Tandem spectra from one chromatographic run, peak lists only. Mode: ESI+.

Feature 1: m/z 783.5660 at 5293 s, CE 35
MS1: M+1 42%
# mz  INTENSITY
288.171  0.198
358.656  0.280
461.487  0.157
504.549  0.810
520.208  0.163
521.372  0.380
528.213  0.331
529.212  0.176
536.395  0.375
574.489  0.165
595.334  0.218
612.349  0.259
621.338  0.208
622.361  0.390
646.638  0.333
650.432  0.229
719.495  0.177
723.449  0.526
724.193  0.290
745.939  0.363
765.985  0.238
766.668  1.000

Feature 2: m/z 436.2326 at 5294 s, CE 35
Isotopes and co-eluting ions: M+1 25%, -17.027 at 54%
# mz  INTENSITY
256.095  0.061
296.279  0.032
299.283  0.036
326.122  0.035
369.231  0.032
390.776  0.031
395.474  0.029
401.236  0.191
417.881  0.228
418.946  1.000

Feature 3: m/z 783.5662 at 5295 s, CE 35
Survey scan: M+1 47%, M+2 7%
# mz  INTENSITY
251.209  0.280
323.924  0.251
370.173  0.392
435.417  0.260
463.486  0.318
501.284  0.238
503.405  0.685
540.241  0.303
580.164  0.182
615.452  0.235
622.505  0.896
654.374  0.247
668.485  0.306
685.928  0.509
696.232  0.183
708.877  0.190
724.620  1.000
726.689  0.171
740.035  0.201
748.670  0.225
766.538  0.994
767.339  0.250

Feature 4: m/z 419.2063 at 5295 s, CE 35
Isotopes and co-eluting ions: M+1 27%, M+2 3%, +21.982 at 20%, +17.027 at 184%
# mz  INTENSITY
133.115  0.040
151.051  0.442
168.985  0.117
205.190  0.064
219.060  0.073
231.057  0.300
243.210  0.069
247.142  0.052
254.952  0.061
271.049  0.079
295.062  0.041
307.202  0.040
335.215  0.041
342.275  0.042
345.122  0.146
351.388  0.052
359.108  0.042
361.169  0.054
373.165  0.108
377.268  0.085
383.248  0.094
401.166  1.000

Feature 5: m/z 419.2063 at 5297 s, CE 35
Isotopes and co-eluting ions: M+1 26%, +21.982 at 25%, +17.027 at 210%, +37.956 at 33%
# mz  INTENSITY
151.072  0.497
168.955  0.602
191.010  0.074
206.961  0.180
215.029  0.068
230.999  0.884
255.111  0.388
271.163  0.070
275.298  0.088
309.227  0.108
315.103  0.118
317.248  0.109
319.272  0.077
327.295  0.079
345.078  0.161
361.330  0.068
373.281  0.111
377.344  0.068
383.311  0.066
387.107  0.085
391.147  0.164
401.295  1.000

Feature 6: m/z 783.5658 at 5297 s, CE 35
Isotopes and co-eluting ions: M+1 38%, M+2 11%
# mz  INTENSITY
294.957  0.203
384.197  0.276
397.327  0.171
447.334  0.420
453.059  0.228
471.465  0.352
503.447  0.972
521.042  0.200
528.426  0.401
548.532  0.158
579.396  0.306
583.508  0.171
622.348  1.000
631.300  0.274
643.834  0.170
677.101  0.225
730.522  0.491
738.418  0.550
741.117  0.224
743.625  0.370
748.085  0.311
766.310  0.256

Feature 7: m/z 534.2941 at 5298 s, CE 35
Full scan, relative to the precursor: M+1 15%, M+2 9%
# mz  INTENSITY
165.008  0.201
166.050  0.082
208.162  0.073
208.971  0.162
210.043  0.104
221.005  0.074
221.995  0.116
237.047  0.257
238.119  0.391
253.004  0.089
264.890  0.099
266.067  0.084
281.034  0.080
281.979  0.188
297.787  0.072
310.006  0.122
325.808  0.135
425.812  0.185
426.799  0.423
427.910  1.000
499.883  0.088
517.501  0.124

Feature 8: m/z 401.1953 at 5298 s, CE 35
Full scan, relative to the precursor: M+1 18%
# mz  INTENSITY
140.953  0.461
145.018  0.269
155.091  0.765
159.010  0.299
167.037  0.265
169.090  0.505
183.087  0.282
211.244  0.394
215.157  0.350
225.146  0.429
229.059  0.335
243.095  0.568
255.223  0.307
271.217  0.286
283.159  0.555
303.063  0.470
313.258  0.693
317.131  0.564
331.108  0.507
339.360  0.513
355.229  0.679
383.167  1.000

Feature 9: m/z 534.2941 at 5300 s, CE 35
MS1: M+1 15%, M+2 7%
# mz  INTENSITY
164.927  0.249
208.124  0.121
209.028  0.266
210.033  0.258
221.051  0.116
222.001  0.157
237.185  0.396
238.144  0.483
265.009  0.104
266.000  0.160
280.878  0.141
282.057  0.310
297.010  0.110
297.840  0.108
308.845  0.138
309.849  0.148
325.846  0.169
425.821  0.200
427.124  0.706
428.015  1.000
500.096  0.120
517.442  0.134

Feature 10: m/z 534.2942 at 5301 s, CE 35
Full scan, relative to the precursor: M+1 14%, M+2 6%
# mz  INTENSITY
165.066  0.241
177.035  0.136
209.081  0.233
209.991  0.208
220.908  0.119
222.010  0.115
237.049  0.398
238.113  0.534
264.964  0.121
266.060  0.130
280.943  0.197
281.939  0.316
297.095  0.115
308.904  0.134
310.007  0.122
325.850  0.117
425.340  0.188
426.185  0.206
427.157  0.646
428.047  1.000
499.586  0.156
517.405  0.214

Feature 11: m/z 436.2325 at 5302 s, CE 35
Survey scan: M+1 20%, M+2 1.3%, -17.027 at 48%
# mz  INTENSITY
217.095  0.060
253.218  0.142
289.071  0.096
293.296  0.125
297.348  0.130
308.993  0.117
317.329  0.075
323.090  0.066
329.261  0.057
345.970  0.088
376.394  0.076
377.325  0.149
379.308  0.141
393.245  0.085
401.754  0.338
402.398  0.182
405.112  0.108
409.450  0.074
418.476  0.263
419.309  0.777
419.979  1.000
428.104  0.105

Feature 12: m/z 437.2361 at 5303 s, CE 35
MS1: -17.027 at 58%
# mz  INTENSITY
191.236  0.044
253.875  0.036
261.152  0.041
265.103  0.055
279.082  0.068
289.068  0.042
297.017  0.067
321.058  0.040
337.138  0.038
349.243  0.138
353.205  0.095
354.436  0.062
356.286  0.044
377.182  0.076
379.298  0.064
391.842  0.077
401.723  0.090
402.395  0.071
405.370  0.097
409.278  0.113
419.222  1.000
420.150  0.782

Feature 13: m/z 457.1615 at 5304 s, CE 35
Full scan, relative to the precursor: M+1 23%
# mz  INTENSITY
135.124  0.084
147.174  0.061
159.096  0.085
178.836  0.104
201.044  0.110
213.049  0.088
215.155  0.215
223.048  0.074
241.243  0.101
267.162  0.107
279.180  0.126
281.127  0.063
293.314  0.092
339.182  0.129
379.208  0.063
409.895  0.237
411.386  0.064
416.003  0.076
421.489  0.209
428.958  0.086
439.229  1.000
441.345  0.146

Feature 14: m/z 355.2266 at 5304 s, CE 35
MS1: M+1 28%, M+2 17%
# mz  INTENSITY
149.063  0.103
151.199  0.085
165.072  0.058
187.158  0.061
217.132  0.097
255.237  0.124
257.176  0.474
267.067  0.464
273.184  0.066
283.292  0.057
295.161  0.136
297.239  0.081
309.209  0.095
310.881  0.058
313.253  0.699
314.153  0.618
323.284  0.063
327.368  0.241
330.684  0.189
331.908  0.102
336.283  0.078
337.319  1.000

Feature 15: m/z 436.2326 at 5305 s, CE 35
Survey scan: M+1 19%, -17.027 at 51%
# mz  INTENSITY
187.069  0.065
188.840  0.039
251.163  0.044
260.779  0.037
265.196  0.065
302.356  0.039
333.377  0.049
344.800  0.091
347.395  0.040
349.390  0.058
350.391  0.067
373.220  0.037
377.337  0.294
379.271  0.138
391.376  0.126
392.760  0.141
393.449  0.041
402.164  0.239
409.116  0.132
419.169  1.000
419.986  0.758
427.752  0.078

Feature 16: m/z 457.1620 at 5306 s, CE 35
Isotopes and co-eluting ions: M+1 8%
# mz  INTENSITY
144.978  0.256
159.128  0.292
172.997  0.123
201.177  0.204
208.921  0.123
215.178  0.390
223.106  0.183
231.125  0.176
259.290  0.125
267.254  0.144
271.224  0.213
287.025  0.241
297.336  0.191
321.057  0.179
368.927  0.148
375.273  0.123
394.110  0.175
411.143  0.169
421.337  0.358
425.443  0.210
438.259  0.262
439.349  1.000

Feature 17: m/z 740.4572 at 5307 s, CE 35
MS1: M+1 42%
# mz  INTENSITY
324.227  0.150
354.145  0.142
389.187  0.126
428.835  0.172
445.545  0.112
505.250  0.150
535.437  0.356
566.581  0.188
576.200  0.138
581.741  0.133
591.606  0.125
597.786  0.221
616.663  0.195
628.533  0.375
651.437  0.136
668.355  0.130
681.352  0.180
684.323  0.148
687.496  0.338
696.213  0.280
722.386  1.000
723.224  0.508

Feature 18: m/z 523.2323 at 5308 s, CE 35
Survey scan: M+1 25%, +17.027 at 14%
# mz  INTENSITY
163.144  0.049
177.142  0.233
184.079  0.936
267.043  0.052
293.201  0.045
299.130  0.114
307.216  0.050
338.372  0.129
339.108  0.052
351.105  0.055
361.216  0.094
365.147  0.052
373.446  0.055
384.252  0.060
419.000  0.158
449.213  0.093
461.293  0.080
462.409  0.058
463.354  0.050
493.510  0.070
504.384  0.497
505.349  1.000

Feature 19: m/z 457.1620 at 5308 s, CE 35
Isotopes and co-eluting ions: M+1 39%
# mz  INTENSITY
159.127  0.082
163.002  0.064
187.154  0.122
205.153  0.073
205.906  0.058
215.248  0.244
251.272  0.056
267.332  0.113
271.327  0.095
273.177  0.079
274.327  0.053
276.233  0.085
309.212  0.078
313.008  0.054
325.234  0.141
327.265  0.183
367.291  0.081
395.230  0.062
411.382  0.060
429.469  0.066
438.169  0.111
439.360  1.000

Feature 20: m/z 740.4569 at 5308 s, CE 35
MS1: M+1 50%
# mz  INTENSITY
224.165  0.329
408.177  0.575
409.274  0.266
411.109  0.379
470.343  0.286
499.378  0.379
574.433  0.533
576.330  0.300
586.860  0.281
603.637  0.281
610.286  0.370
639.811  0.255
642.964  0.370
650.381  0.458
652.002  0.885
690.588  0.387
694.431  0.300
695.204  0.444
705.389  0.688
710.270  0.832
722.364  1.000
723.111  0.791

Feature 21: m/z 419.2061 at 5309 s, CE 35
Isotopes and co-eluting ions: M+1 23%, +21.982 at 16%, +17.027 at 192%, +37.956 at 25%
# mz  INTENSITY
150.942  0.088
152.070  0.114
168.997  0.123
212.875  0.065
231.115  0.257
231.885  0.097
239.106  0.093
263.991  0.080
297.017  0.132
308.069  0.095
313.723  0.070
325.213  0.081
337.155  0.072
346.213  0.074
353.083  0.084
360.116  0.062
370.902  0.102
385.156  0.126
390.002  0.104
401.320  0.314
402.204  1.000
403.077  0.217

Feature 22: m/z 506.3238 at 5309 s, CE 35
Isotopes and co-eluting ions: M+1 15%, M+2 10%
# mz  INTENSITY
154.985  0.034
197.209  0.022
365.353  0.731
445.304  0.055
488.113  1.000

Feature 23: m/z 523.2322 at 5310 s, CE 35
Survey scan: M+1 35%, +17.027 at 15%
# mz  INTENSITY
157.052  0.058
177.024  0.166
184.046  1.000
250.088  0.065
269.140  0.070
311.004  0.105
329.198  0.122
337.348  0.215
338.179  0.234
338.901  0.071
395.322  0.078
403.301  0.100
419.252  0.098
435.205  0.086
437.180  0.059
463.401  0.171
465.318  0.171
475.476  0.135
479.232  0.163
504.409  0.742
505.284  0.841
506.072  0.163

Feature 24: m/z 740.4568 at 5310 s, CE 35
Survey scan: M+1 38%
# mz  INTENSITY
334.267  0.336
340.258  0.284
347.098  0.194
353.251  0.270
375.229  0.437
506.673  0.234
527.440  0.295
535.429  0.334
540.330  0.384
542.341  0.221
556.003  0.286
559.037  0.195
561.402  0.208
571.575  0.300
617.078  0.263
636.420  0.247
653.533  0.243
687.397  0.906
695.540  0.243
708.542  0.347
722.528  1.000
723.341  0.301

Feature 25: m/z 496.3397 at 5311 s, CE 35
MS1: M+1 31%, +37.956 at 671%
# mz  INTENSITY
184.125  0.346
421.753  0.021
478.404  1.000

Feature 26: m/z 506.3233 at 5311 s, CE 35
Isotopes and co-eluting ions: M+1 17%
# mz  INTENSITY
365.396  0.775
388.276  0.022
445.121  0.051
488.266  1.000

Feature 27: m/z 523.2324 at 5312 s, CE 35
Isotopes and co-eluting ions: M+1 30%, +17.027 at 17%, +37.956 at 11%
# mz  INTENSITY
177.011  0.271
184.123  0.490
218.980  0.071
238.940  0.086
298.309  0.123
309.170  0.093
311.119  0.093
329.207  0.081
331.395  0.072
335.189  0.145
338.358  0.267
351.099  0.061
363.395  0.089
419.168  0.127
463.459  0.241
464.750  0.125
477.268  0.102
494.254  0.087
495.140  0.068
504.690  0.539
505.385  1.000
514.287  0.173

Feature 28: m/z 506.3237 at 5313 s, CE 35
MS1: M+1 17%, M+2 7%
# mz  INTENSITY
291.231  0.067
365.289  0.801
445.219  0.050
460.146  0.033
488.226  1.000
489.233  0.022
497.425  0.020

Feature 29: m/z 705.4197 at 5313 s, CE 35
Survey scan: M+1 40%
# mz  INTENSITY
237.168  0.050
283.229  0.038
293.324  0.037
347.264  0.085
419.460  0.064
423.374  0.050
427.851  0.040
455.250  0.175
457.306  0.035
469.368  0.049
486.890  0.058
491.187  1.000
519.400  0.075
559.351  0.040
584.354  0.043
617.496  0.046
647.805  0.038
669.220  0.039
672.160  0.048
686.687  0.169
687.459  0.395
688.316  0.043

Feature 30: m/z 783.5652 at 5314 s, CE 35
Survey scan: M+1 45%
# mz  INTENSITY
250.989  0.462
320.909  0.459
355.361  0.498
379.242  0.866
383.399  0.469
412.277  0.499
433.233  0.554
439.363  0.535
520.436  0.404
521.431  0.652
553.207  0.965
561.401  0.623
565.336  0.844
569.433  0.844
593.412  0.479
621.260  0.916
663.629  0.387
679.276  0.643
694.403  0.521
737.678  0.772
747.462  0.837
764.928  1.000

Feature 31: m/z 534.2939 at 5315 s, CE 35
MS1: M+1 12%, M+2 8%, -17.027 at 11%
# mz  INTENSITY
165.051  0.242
177.085  0.094
207.084  0.129
208.902  0.292
220.920  0.116
234.981  0.053
237.069  0.687
252.980  0.140
265.024  0.192
280.963  0.307
296.822  0.127
308.807  0.184
324.831  0.158
384.922  0.061
408.697  0.061
425.183  0.076
426.195  0.099
426.894  1.000
487.866  0.056
498.959  0.142
516.555  0.173
517.254  0.053

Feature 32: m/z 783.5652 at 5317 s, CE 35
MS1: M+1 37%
# mz  INTENSITY
227.049  0.208
345.410  0.151
403.188  0.275
405.064  0.150
429.226  0.273
453.414  0.167
454.808  0.183
483.444  0.224
501.463  0.312
503.454  0.830
505.357  0.324
507.415  0.167
521.449  0.192
539.814  0.144
551.283  0.355
566.215  0.183
603.697  0.314
610.512  0.231
669.262  0.347
714.278  0.231
737.214  0.225
765.404  1.000

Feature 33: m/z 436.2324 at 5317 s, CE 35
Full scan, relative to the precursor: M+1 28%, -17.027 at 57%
# mz  INTENSITY
207.172  0.063
217.165  0.081
226.191  0.095
246.169  0.054
257.165  0.057
275.164  0.074
311.366  0.107
318.075  0.054
334.400  0.086
350.277  0.124
351.204  0.068
352.368  0.222
367.000  0.196
372.849  0.089
378.391  0.192
387.113  0.077
389.994  0.089
395.140  0.057
400.164  0.094
401.256  0.669
417.703  0.140
419.274  1.000

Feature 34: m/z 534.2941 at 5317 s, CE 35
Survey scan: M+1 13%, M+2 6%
# mz  INTENSITY
164.999  0.247
177.089  0.125
190.868  0.079
207.036  0.092
209.076  0.329
221.038  0.145
237.026  0.688
252.982  0.135
265.085  0.125
281.021  0.304
294.809  0.113
296.930  0.190
308.951  0.101
324.823  0.120
368.705  0.147
425.015  0.150
426.268  0.220
426.914  1.000
498.768  0.068
515.577  0.056
516.422  0.252
517.109  0.064

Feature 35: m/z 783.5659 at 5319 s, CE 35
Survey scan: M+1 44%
# mz  INTENSITY
284.859  0.209
333.279  0.404
367.238  0.347
409.201  0.365
413.227  0.229
447.741  0.272
461.240  0.239
475.233  0.275
503.690  0.739
521.478  0.549
532.830  0.210
557.211  0.287
573.519  0.277
601.786  0.341
607.355  0.355
631.301  0.288
644.937  0.226
691.319  0.266
705.246  0.430
707.274  0.295
725.450  0.440
765.249  1.000

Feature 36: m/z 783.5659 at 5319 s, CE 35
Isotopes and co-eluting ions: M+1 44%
# mz  INTENSITY
293.354  1.000
405.711  0.305
440.232  0.566
457.242  0.311
487.801  0.277
504.590  0.627
521.944  0.899
522.561  0.330
568.782  0.528
569.644  0.407
585.381  0.586
594.132  0.274
604.394  0.275
619.179  0.265
622.550  0.529
671.218  0.299
694.129  0.411
710.281  0.563
739.625  0.374
754.198  0.265
766.346  0.749
767.100  0.758

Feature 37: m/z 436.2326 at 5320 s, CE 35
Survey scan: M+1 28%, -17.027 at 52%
# mz  INTENSITY
167.094  0.067
187.117  0.066
191.131  0.064
238.918  0.168
251.277  0.073
291.305  0.064
294.278  0.067
305.916  0.126
335.127  0.200
352.320  0.137
357.199  0.064
363.140  0.087
378.415  0.210
389.395  0.081
398.265  0.131
400.269  0.115
401.069  0.242
401.703  0.075
408.078  0.129
417.285  0.166
418.330  1.000
419.115  0.943

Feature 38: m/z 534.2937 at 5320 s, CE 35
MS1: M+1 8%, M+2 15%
# mz  INTENSITY
165.042  0.352
177.027  0.138
206.980  0.100
208.947  0.252
220.992  0.249
237.132  0.684
252.929  0.311
265.004  0.261
281.122  0.420
309.086  0.091
325.033  0.302
368.389  0.130
369.117  0.125
384.677  0.224
408.933  0.141
424.829  0.372
426.213  0.449
427.122  1.000
456.891  0.094
488.202  0.087
498.999  0.133
516.588  0.540

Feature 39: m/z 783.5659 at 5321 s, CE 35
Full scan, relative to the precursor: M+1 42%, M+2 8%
# mz  INTENSITY
255.057  0.248
407.417  0.404
411.443  0.308
468.772  0.248
482.031  0.532
503.377  0.460
511.446  0.344
522.365  1.000
525.437  0.270
535.118  0.383
553.430  0.641
556.469  0.293
589.038  0.272
622.416  0.347
689.435  0.260
694.932  0.322
708.890  0.257
746.206  0.821
748.401  0.441
761.236  0.431
766.505  0.469
767.403  0.912

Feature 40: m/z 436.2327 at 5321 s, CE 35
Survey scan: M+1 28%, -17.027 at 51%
# mz  INTENSITY
131.055  0.134
136.855  0.066
151.117  0.057
210.176  0.069
221.198  0.061
231.159  0.105
251.201  0.082
256.153  0.054
296.275  0.064
334.215  0.112
335.382  0.178
339.182  0.061
351.282  0.074
359.403  0.099
378.431  0.080
387.050  0.057
393.899  0.058
401.324  0.271
408.416  0.083
417.253  0.169
418.360  1.000
418.997  0.905

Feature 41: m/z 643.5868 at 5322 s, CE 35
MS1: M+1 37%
# mz  INTENSITY
227.154  0.339
253.238  0.316
279.212  0.546
295.136  0.796
295.983  0.312
303.029  0.664
311.189  0.368
334.721  0.795
362.796  0.351
364.117  0.511
365.024  0.355
395.236  0.313
399.415  0.593
422.278  0.718
481.077  0.586
485.690  0.350
504.526  0.339
575.375  0.394
599.570  0.524
612.536  0.404
625.344  1.000
626.617  0.774

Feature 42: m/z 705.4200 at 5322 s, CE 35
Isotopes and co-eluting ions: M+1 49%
# mz  INTENSITY
259.167  0.282
370.942  0.148
372.978  0.172
455.261  0.728
463.247  0.180
486.955  0.219
491.386  0.883
492.331  0.255
513.053  0.122
541.659  0.143
543.375  0.375
564.410  0.117
571.149  0.113
573.060  0.172
577.855  0.255
627.237  0.144
638.361  0.180
647.644  0.183
658.802  0.353
659.522  0.141
677.471  0.206
687.455  1.000

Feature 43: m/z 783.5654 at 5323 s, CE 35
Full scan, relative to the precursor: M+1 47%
# mz  INTENSITY
329.966  0.132
347.426  0.141
362.852  0.198
367.258  0.149
405.098  0.206
443.704  0.173
473.360  0.231
478.100  0.288
503.581  0.513
504.497  0.381
522.559  0.309
546.735  0.167
594.659  0.152
604.954  0.425
622.672  0.617
668.394  0.142
712.393  0.141
720.388  0.280
738.671  0.586
741.646  0.199
764.849  0.155
766.783  1.000

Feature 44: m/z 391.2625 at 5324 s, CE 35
# mz  INTENSITY
148.965  1.000
167.031  0.282
168.966  0.119
181.092  0.090
200.980  0.099
209.197  0.080
221.162  0.120
225.121  0.115
233.144  0.128
235.199  0.148
241.027  0.126
251.174  0.088
265.076  0.099
279.010  0.466
281.202  0.080
291.095  0.144
299.337  0.223
307.287  0.122
335.197  0.270
347.324  0.113
363.356  0.172
373.322  0.942

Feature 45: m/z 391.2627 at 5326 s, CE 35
# mz  INTENSITY
147.012  0.087
148.915  1.000
167.003  0.363
181.009  0.084
209.139  0.167
211.107  0.118
233.234  0.153
235.161  0.098
246.966  0.117
251.248  0.119
253.014  0.093
259.237  0.117
260.888  0.141
277.193  0.104
278.965  0.431
291.279  0.102
293.203  0.204
316.902  0.125
333.200  0.094
335.135  0.221
363.047  0.113
373.113  0.982

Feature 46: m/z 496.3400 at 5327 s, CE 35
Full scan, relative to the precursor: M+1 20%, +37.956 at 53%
# mz  INTENSITY
184.001  0.321
478.344  1.000

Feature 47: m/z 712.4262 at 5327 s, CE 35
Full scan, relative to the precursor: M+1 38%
# mz  INTENSITY
283.234  0.069
307.049  0.092
313.128  0.039
342.403  0.039
422.303  0.030
460.017  0.047
475.096  0.046
479.472  0.043
492.123  0.032
497.342  0.145
508.433  0.071
515.421  1.000
533.429  0.185
543.398  0.033
563.663  0.032
566.411  0.028
599.556  0.319
600.555  0.581
625.291  0.030
631.035  0.049
693.103  0.103
694.597  0.036

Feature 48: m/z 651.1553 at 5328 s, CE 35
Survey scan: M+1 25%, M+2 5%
# mz  INTENSITY
271.113  1.000
403.165  0.031
433.110  0.061
475.102  0.026
519.074  0.615
564.926  0.052
632.597  0.021
633.334  0.023

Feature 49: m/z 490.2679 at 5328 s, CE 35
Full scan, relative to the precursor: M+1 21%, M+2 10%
# mz  INTENSITY
164.992  0.109
190.954  0.093
208.963  0.089
237.099  0.286
252.953  0.215
270.227  0.081
279.219  0.072
280.991  0.199
296.873  0.119
324.187  0.124
365.166  0.075
380.962  0.306
382.442  0.445
383.095  1.000
429.346  0.169
436.322  0.137
444.197  0.113
447.335  0.210
452.350  0.117
472.453  0.771
479.414  0.084
481.480  0.079

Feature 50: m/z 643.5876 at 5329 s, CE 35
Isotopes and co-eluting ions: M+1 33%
# mz  INTENSITY
265.265  0.247
267.177  0.283
327.357  0.274
355.195  0.326
356.251  0.343
381.253  0.359
397.447  0.368
409.983  0.224
419.442  0.256
428.368  0.282
463.268  0.684
513.129  0.435
551.290  0.277
581.530  0.244
597.545  0.317
599.292  0.236
601.255  0.230
608.300  0.567
611.885  0.757
625.164  0.342
625.779  1.000
627.035  0.263

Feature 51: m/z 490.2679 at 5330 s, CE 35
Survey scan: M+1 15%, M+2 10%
# mz  INTENSITY
164.935  0.049
237.151  0.160
252.912  0.092
281.073  0.065
340.866  0.064
380.946  0.122
382.925  1.000
429.434  0.048
437.447  0.022
447.348  0.063
455.214  0.024
461.368  0.021
463.046  0.023
471.677  0.081
472.552  0.239
473.465  0.024

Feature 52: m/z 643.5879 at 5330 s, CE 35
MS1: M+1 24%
# mz  INTENSITY
222.928  0.114
225.117  0.112
311.148  0.145
335.404  0.107
355.070  0.117
370.161  0.324
371.278  0.153
372.123  0.170
378.780  0.112
397.469  0.158
432.180  0.116
437.737  0.135
439.379  0.179
441.366  0.147
445.472  0.241
501.414  0.144
543.691  0.239
583.048  0.119
598.611  0.133
611.051  0.109
612.386  0.130
625.546  1.000

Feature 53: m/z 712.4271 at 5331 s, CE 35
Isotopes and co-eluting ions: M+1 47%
# mz  INTENSITY
253.089  0.056
271.216  0.035
283.220  0.101
307.305  0.044
327.284  0.035
423.362  0.028
441.530  0.027
456.351  0.030
497.291  0.147
515.421  1.000
530.430  0.040
533.404  0.149
554.218  0.050
580.375  0.048
599.416  0.275
600.502  0.433
638.533  0.046
648.063  0.040
651.183  0.037
659.487  0.044
677.027  0.055
694.573  0.042

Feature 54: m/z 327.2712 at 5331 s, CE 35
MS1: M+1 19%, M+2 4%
# mz  INTENSITY
125.128  0.059
165.038  0.028
174.996  0.059
176.969  0.037
179.052  0.045
186.134  0.029
196.953  0.030
213.115  0.044
215.107  0.041
216.904  0.034
229.218  0.045
250.973  0.132
252.932  0.220
255.111  0.109
265.140  0.042
283.258  0.064
293.123  0.077
298.320  0.037
301.255  0.031
311.169  1.000
312.174  0.061
314.290  0.047

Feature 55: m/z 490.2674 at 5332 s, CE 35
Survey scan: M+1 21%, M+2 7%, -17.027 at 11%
# mz  INTENSITY
146.890  0.028
164.995  0.072
237.088  0.150
251.214  0.022
253.087  0.054
281.005  0.061
296.939  0.037
325.025  0.051
340.733  0.047
368.400  0.034
380.850  0.147
381.749  0.050
382.829  1.000
400.355  0.027
413.022  0.044
427.043  0.020
447.274  0.025
454.546  0.172
472.417  0.311
473.257  0.033

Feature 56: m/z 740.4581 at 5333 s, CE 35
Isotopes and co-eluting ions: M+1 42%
# mz  INTENSITY
275.011  0.479
325.351  0.342
363.198  0.233
415.170  0.234
438.459  0.219
444.057  0.695
459.391  0.229
473.469  0.219
496.365  0.434
508.137  0.261
552.278  0.311
563.122  0.260
572.616  0.325
599.697  0.257
606.421  0.535
620.361  0.529
666.461  0.233
684.306  0.258
686.913  0.623
705.248  0.817
722.198  0.729
723.395  1.000

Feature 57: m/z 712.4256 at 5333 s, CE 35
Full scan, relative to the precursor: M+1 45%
# mz  INTENSITY
227.005  0.076
238.095  0.039
283.231  0.086
307.186  0.075
329.270  0.035
381.084  0.046
392.289  0.033
495.721  0.039
497.265  0.206
514.929  0.140
515.545  1.000
533.487  0.272
552.812  0.031
570.446  0.040
599.560  0.465
600.516  0.538
650.188  0.046
659.557  0.089
676.628  0.043
694.280  0.130
695.070  0.076
703.788  0.140

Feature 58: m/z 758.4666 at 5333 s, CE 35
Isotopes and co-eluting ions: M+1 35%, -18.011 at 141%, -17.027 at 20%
# mz  INTENSITY
279.305  0.077
285.336  0.069
307.231  0.068
359.382  0.082
443.402  0.247
458.226  0.053
461.369  1.000
479.218  0.116
493.363  0.093
511.452  0.096
529.217  0.308
530.185  0.095
531.505  0.053
547.420  0.088
600.456  0.058
605.293  0.117
619.665  0.103
654.817  0.122
670.540  0.070
711.849  0.091
722.724  0.069
740.775  0.201

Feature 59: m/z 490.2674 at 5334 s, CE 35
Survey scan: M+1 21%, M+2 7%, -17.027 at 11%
# mz  INTENSITY
184.175  0.049
213.134  0.069
221.903  0.058
253.062  0.063
254.968  0.090
263.282  0.070
267.147  0.047
283.125  0.062
297.228  0.155
361.272  0.048
369.890  0.058
382.940  0.282
383.993  1.000
403.353  0.132
406.280  0.045
427.229  0.062
433.155  0.180
445.224  0.149
455.465  0.092
456.075  0.210
472.751  0.183
473.518  0.646

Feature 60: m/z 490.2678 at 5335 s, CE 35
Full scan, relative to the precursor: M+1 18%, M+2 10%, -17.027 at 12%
# mz  INTENSITY
166.189  0.079
237.091  0.063
238.072  0.198
252.272  0.057
252.933  0.067
297.117  0.153
325.976  0.125
340.863  0.093
341.802  0.119
369.938  0.073
381.114  0.062
382.351  0.280
383.060  0.344
384.022  1.000
403.036  0.075
431.317  0.078
433.327  0.076
447.327  0.065
455.191  0.083
455.944  0.312
473.365  0.621
474.219  0.075

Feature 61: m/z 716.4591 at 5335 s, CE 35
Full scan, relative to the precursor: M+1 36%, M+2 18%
# mz  INTENSITY
203.154  0.051
253.108  0.077
269.049  0.057
303.199  0.070
357.401  0.053
451.244  0.054
467.375  0.075
491.320  1.000
493.416  0.047
499.704  0.070
507.198  0.085
519.574  0.195
533.513  0.058
617.569  0.063
623.033  0.086
631.898  0.065
649.081  0.085
653.549  0.106
663.215  0.156
680.410  0.059
698.008  0.271
699.330  0.067

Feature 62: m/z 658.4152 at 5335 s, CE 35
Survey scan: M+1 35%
# mz  INTENSITY
215.159  0.030
229.263  0.041
307.279  0.045
313.222  0.043
322.064  0.036
369.294  0.031
383.403  0.035
397.108  0.039
413.179  0.038
427.289  0.025
431.484  0.041
443.354  0.126
461.430  1.000
479.266  0.130
497.523  0.037
517.377  0.306
586.550  0.026
604.798  0.038
605.454  0.542
623.215  0.187
640.380  0.366
649.604  0.053

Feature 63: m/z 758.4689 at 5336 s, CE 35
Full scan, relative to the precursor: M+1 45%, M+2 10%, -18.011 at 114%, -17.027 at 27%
# mz  INTENSITY
281.146  0.110
307.321  0.062
340.961  0.108
369.231  0.080
380.688  0.091
415.174  0.058
443.355  0.158
461.405  1.000
479.443  0.091
511.295  0.128
529.379  0.473
538.478  0.060
547.274  0.084
558.433  0.066
584.666  0.058
605.401  0.139
606.110  0.075
684.171  0.072
712.155  0.088
715.138  0.058
717.690  0.055
740.427  0.085

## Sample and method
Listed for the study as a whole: Petroselinum crispum, blank sample
MS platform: LTQ-FT (Thermo Fisher Scientific)
Sample: tissue: shoot; treatment: greenhouse grown, 34S labeled; organism: Petroselinum crispum; cultivar: Paramount
Study: LC-MS analysis of parsley
Repository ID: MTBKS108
